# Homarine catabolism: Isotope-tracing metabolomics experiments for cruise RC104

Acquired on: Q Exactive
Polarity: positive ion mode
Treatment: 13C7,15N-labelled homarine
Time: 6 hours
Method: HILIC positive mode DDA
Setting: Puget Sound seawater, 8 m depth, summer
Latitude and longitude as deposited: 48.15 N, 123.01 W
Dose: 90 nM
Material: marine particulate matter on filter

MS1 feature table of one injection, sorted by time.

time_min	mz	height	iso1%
17.27	217.007	6.5e3	-
17.27	201.001	6.3e3	-
17.30	220.919	3.7e4	17
17.30	496.917	8.1e3	-
17.30	181.162	7.9e3	-
17.30	222.112	7.3e3	-
17.30	101.035	6.6e3	-
17.30	187.126	6.5e3	-
17.30	326.883	6.5e3	-
17.32	194.940	8.5e3	-
17.35	321.900	8.6e3	-
17.37	94.546	3.9e4	-
17.39	179.064	8.2e3	-
17.39	132.966	7.9e3	-
17.42	96.053	7.2e3	-
17.44	187.144	7.2e3	-
17.44	142.004	6.9e3	-
17.44	102.055	6.5e3	-
17.49	102.536	9.0e3	-
17.49	73.078	6.2e3	-
17.51	178.122	7.8e3	-
17.51	319.936	7.3e3	-
17.51	106.053	6.4e3	-
17.53	184.037	1.1e4	-
17.53	75.094	8.5e3	-
17.53	134.096	7.0e3	-
17.55	109.101	6.8e3	-
17.58	94.546	3.5e4	-
17.58	307.956	8.3e3	-
17.60	165.064	2.1e4	-
17.60	153.958	7.3e3	-
17.62	98.984	8.2e3	-
17.62	145.985	7.3e3	-
17.62	165.147	6.8e3	-
17.62	98.080	6.3e3	-
17.65	304.936	3.8e4	-
17.65	358.201	9.4e3	-
17.65	290.268	7.8e3	-
17.65	273.939	7.1e3	-
17.65	132.149	6.6e3	-
